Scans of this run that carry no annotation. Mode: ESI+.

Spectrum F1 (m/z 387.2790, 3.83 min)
Mz 111.079; rel 15
Mz 129.101; rel 28
Mz 138.083; rel 27
Mz 149.023; rel 20
Mz 172.040; rel 25
Mz 177.009; rel 25
Mz 178.119; rel 77
Mz 185.048; rel 23
Mz 196.139; rel 25
Mz 205.132; rel 100
Mz 205.882; rel 7
Mz 206.085; rel 13
Mz 207.189; rel 10
Mz 208.908; rel 33
Mz 209.113; rel 26
Mz 223.156; rel 25
Mz 242.993; rel 13
Mz 267.974; rel 19
Mz 277.834; rel 12
Mz 300.057; rel 25
Mz 300.878; rel 25
Mz 318.902; rel 30
Mz 320.939; rel 22
Mz 325.228; rel 22
Mz 329.879; rel 26
Mz 332.047; rel 16
Mz 336.910; rel 7
Mz 338.142; rel 21
Mz 338.900; rel 22
Mz 339.138; rel 3
Mz 342.372; rel 26
Mz 361.051; rel 20
Mz 372.144; rel 18

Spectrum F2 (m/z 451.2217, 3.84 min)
Mz 127.036; rel 22
Mz 170.062; rel 13
Mz 205.091; rel 25
Mz 226.178; rel 32
Mz 229.012; rel 26
Mz 237.125; rel 19
Mz 290.159; rel 19
Mz 297.038; rel 11
Mz 306.159; rel 23
Mz 318.860; rel 31
Mz 321.816; rel 28
Mz 324.690; rel 32
Mz 326.259; rel 18
Mz 331.902; rel 19
Mz 333.158; rel 16
Mz 334.915; rel 8
Mz 353.864; rel 12
Mz 354.332; rel 17
Mz 358.876; rel 29
Mz 370.886; rel 13
Mz 376.862; rel 23
Mz 389.237; rel 14
Mz 389.359; rel 9
Mz 390.880; rel 17
Mz 391.200; rel 25
Mz 392.862; rel 14
Mz 393.206; rel 28
Mz 399.983; rel 19
Mz 405.150; rel 20
Mz 408.193; rel 25
Mz 416.019; rel 22
Mz 449.542; rel 18
Mz 451.221; rel 100

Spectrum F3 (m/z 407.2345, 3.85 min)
Mz 136.074; rel 71
Mz 173.133; rel 79
Mz 203.084; rel 50
Mz 233.108; rel 89
Mz 235.867; rel 90
Mz 254.922; rel 67
Mz 259.952; rel 100
Mz 271.842; rel 56
Mz 277.098; rel 85
Mz 283.090; rel 50
Mz 293.130; rel 71
Mz 294.925; rel 69
Mz 296.866; rel 52
Mz 305.160; rel 79
Mz 317.862; rel 69
Mz 319.902; rel 83
Mz 321.110; rel 62
Mz 324.934; rel 63
Mz 331.873; rel 77
Mz 336.158; rel 60
Mz 341.231; rel 71
Mz 346.827; rel 38
Mz 382.906; rel 63
Mz 385.864; rel 77
Mz 393.115; rel 56
Mz 405.170; rel 62

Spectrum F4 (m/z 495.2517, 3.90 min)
Mz 120.085; rel 33
Mz 184.066; rel 60
Mz 207.123; rel 66
Mz 221.023; rel 78
Mz 231.074; rel 47
Mz 251.230; rel 90
Mz 258.891; rel 78
Mz 282.080; rel 81
Mz 285.066; rel 52
Mz 301.155; rel 60
Mz 308.895; rel 66
Mz 334.092; rel 41
Mz 352.821; rel 34
Mz 361.021; rel 45
Mz 374.220; rel 14
Mz 377.009; rel 55
Mz 382.268; rel 43
Mz 389.890; rel 62
Mz 390.790; rel 90
Mz 391.798; rel 100
Mz 391.857; rel 79
Mz 402.878; rel 38
Mz 404.106; rel 45
Mz 413.275; rel 74
Mz 417.799; rel 43
Mz 432.809; rel 57
Mz 435.205; rel 64
Mz 437.240; rel 55
Mz 446.833; rel 45
Mz 493.261; rel 95

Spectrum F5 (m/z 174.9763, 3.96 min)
Mz 90.905; rel 17
Mz 107.073; rel 16
Mz 116.931; rel 19
Mz 121.940; rel 19
Mz 122.948; rel 16
Mz 133.924; rel 18
Mz 134.941; rel 25
Mz 138.952; rel 100
Mz 139.948; rel 22
Mz 140.962; rel 23
Mz 144.047; rel 22
Mz 148.958; rel 16
Mz 152.954; rel 21
Mz 156.935; rel 27
Mz 156.967; rel 23
Mz 157.959; rel 23
Mz 158.974; rel 18
Mz 174.973; rel 19

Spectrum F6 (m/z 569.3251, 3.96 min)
Mz 136.079; rel 37
Mz 142.064; rel 65
Mz 203.078; rel 65
Mz 244.123; rel 70
Mz 279.099; rel 59
Mz 311.964; rel 52
Mz 328.131; rel 80
Mz 340.878; rel 81
Mz 355.180; rel 30
Mz 365.022; rel 43
Mz 367.963; rel 59
Mz 369.940; rel 50
Mz 385.211; rel 68
Mz 389.245; rel 80
Mz 391.483; rel 83
Mz 398.869; rel 50
Mz 406.774; rel 76
Mz 408.824; rel 76
Mz 437.904; rel 52
Mz 445.344; rel 56
Mz 445.718; rel 30
Mz 446.252; rel 46
Mz 446.845; rel 61
Mz 449.837; rel 100
Mz 501.878; rel 65
Mz 508.750; rel 44
Mz 512.186; rel 50
Mz 532.196; rel 67
Mz 536.295; rel 24
Mz 550.833; rel 50
Mz 566.938; rel 48
Mz 567.260; rel 41

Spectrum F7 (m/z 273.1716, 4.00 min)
Mz 128.061; rel 25
Mz 136.046; rel 37
Mz 145.018; rel 27
Mz 147.079; rel 41
Mz 154.932; rel 26
Mz 157.897; rel 19
Mz 159.102; rel 22
Mz 162.941; rel 31
Mz 167.891; rel 26
Mz 171.104; rel 39
Mz 180.955; rel 29
Mz 183.112; rel 30
Mz 184.012; rel 36
Mz 184.053; rel 28
Mz 184.117; rel 81
Mz 185.119; rel 100
Mz 186.130; rel 27
Mz 187.103; rel 29
Mz 196.105; rel 26
Mz 198.131; rel 27
Mz 198.931; rel 77
Mz 200.100; rel 25
Mz 214.122; rel 26
Mz 214.914; rel 21
Mz 215.168; rel 37
Mz 216.938; rel 26
Mz 223.141; rel 33
Mz 234.946; rel 53
Mz 235.937; rel 23
Mz 256.171; rel 50

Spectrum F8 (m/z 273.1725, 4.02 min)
Mz 108.054; rel 28
Mz 112.998; rel 30
Mz 135.004; rel 9
Mz 141.055; rel 30
Mz 149.915; rel 31
Mz 154.123; rel 28
Mz 158.974; rel 22
Mz 169.085; rel 32
Mz 171.107; rel 37
Mz 174.992; rel 18
Mz 182.883; rel 32
Mz 184.112; rel 40
Mz 185.122; rel 100
Mz 186.121; rel 26
Mz 186.143; rel 28
Mz 186.923; rel 38
Mz 187.018; rel 40
Mz 196.108; rel 31
Mz 198.126; rel 28
Mz 198.939; rel 33
Mz 199.026; rel 19
Mz 200.106; rel 19
Mz 200.128; rel 29
Mz 201.112; rel 38
Mz 212.909; rel 24
Mz 213.935; rel 12
Mz 214.133; rel 28
Mz 216.943; rel 31
Mz 218.954; rel 25
Mz 227.032; rel 15
Mz 234.935; rel 28
Mz 256.169; rel 28

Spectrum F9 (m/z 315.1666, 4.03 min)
Mz 59.938; rel 31
Mz 110.022; rel 39
Mz 112.975; rel 31
Mz 132.071; rel 29
Mz 136.074; rel 29
Mz 139.053; rel 37
Mz 142.007; rel 27
Mz 150.991; rel 41
Mz 155.004; rel 41
Mz 157.060; rel 28
Mz 177.977; rel 38
Mz 183.829; rel 32
Mz 185.067; rel 31
Mz 185.115; rel 34
Mz 190.041; rel 24
Mz 200.100; rel 34
Mz 201.912; rel 28
Mz 203.939; rel 37
Mz 205.132; rel 100
Mz 213.147; rel 34
Mz 226.289; rel 11
Mz 227.911; rel 23
Mz 231.919; rel 27
Mz 232.046; rel 39
Mz 233.060; rel 13
Mz 251.085; rel 28
Mz 251.912; rel 30
Mz 258.897; rel 28
Mz 259.929; rel 45
Mz 274.137; rel 31
Mz 277.091; rel 28
Mz 277.907; rel 28
Mz 278.893; rel 27
Mz 288.900; rel 13
Mz 288.957; rel 30
Mz 298.178; rel 32

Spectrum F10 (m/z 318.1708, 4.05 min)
Mz 76.010; rel 17
Mz 119.089; rel 19
Mz 130.069; rel 20
Mz 170.961; rel 16
Mz 178.124; rel 25
Mz 184.034; rel 16
Mz 187.146; rel 14
Mz 197.018; rel 19
Mz 205.130; rel 100
Mz 206.136; rel 18
Mz 212.105; rel 19
Mz 214.917; rel 18
Mz 216.889; rel 17
Mz 220.201; rel 12
Mz 224.911; rel 15
Mz 229.929; rel 22
Mz 238.199; rel 25
Mz 242.914; rel 21
Mz 242.980; rel 14
Mz 245.740; rel 11
Mz 255.937; rel 7
Mz 271.170; rel 12
Mz 286.936; rel 18
Mz 288.889; rel 16
Mz 291.918; rel 11
Mz 293.035; rel 13
Mz 297.776; rel 11
Mz 297.886; rel 24
Mz 299.172; rel 20
Mz 301.068; rel 5
Mz 301.960; rel 12
Mz 302.053; rel 10
Mz 303.151; rel 18
Mz 316.186; rel 51
Mz 316.228; rel 16
Mz 318.171; rel 19

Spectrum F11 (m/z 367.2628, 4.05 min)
Mz 100.050; rel 27
Mz 129.151; rel 27
Mz 156.138; rel 28
Mz 165.105; rel 17
Mz 183.147; rel 32
Mz 185.116; rel 100
Mz 186.121; rel 23
Mz 205.130; rel 15
Mz 206.137; rel 24
Mz 207.052; rel 14
Mz 209.199; rel 20
Mz 214.868; rel 19
Mz 217.123; rel 29
Mz 221.044; rel 15
Mz 222.238; rel 6
Mz 226.076; rel 23
Mz 234.152; rel 16
Mz 242.878; rel 19
Mz 272.989; rel 18
Mz 280.901; rel 28
Mz 281.893; rel 25
Mz 282.715; rel 17
Mz 295.089; rel 16
Mz 302.863; rel 18
Mz 308.179; rel 23
Mz 315.853; rel 15
Mz 334.882; rel 22
Mz 340.089; rel 20
Mz 344.888; rel 24

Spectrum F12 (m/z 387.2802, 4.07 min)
Mz 47.006; rel 4
Mz 87.939; rel 3
Mz 149.024; rel 3
Mz 150.090; rel 4
Mz 178.120; rel 27
Mz 179.123; rel 3
Mz 196.132; rel 5
Mz 203.805; rel 3
Mz 203.859; rel 5
Mz 205.131; rel 100
Mz 206.132; rel 17
Mz 207.132; rel 4
Mz 213.106; rel 4
Mz 223.141; rel 6
Mz 260.886; rel 6
Mz 280.041; rel 3
Mz 282.879; rel 3
Mz 289.912; rel 6
Mz 292.840; rel 3
Mz 293.880; rel 2
Mz 301.130; rel 3
Mz 310.893; rel 4
Mz 319.340; rel 6
Mz 319.898; rel 3
Mz 320.953; rel 5
Mz 322.392; rel 2
Mz 329.871; rel 4
Mz 334.846; rel 3
Mz 347.881; rel 4
Mz 349.352; rel 5
Mz 371.887; rel 3
Mz 385.161; rel 4
Mz 385.278; rel 3

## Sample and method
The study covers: Acropora, Porites
Instrument: maXis
This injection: material: coral or algae tissue disc; transect sample: D; extract: 70% methanol; method: maXis qTOF positive mode; setting: Flint island
Dataset: Southern Line Islands Coral Interactions metabolome
Repository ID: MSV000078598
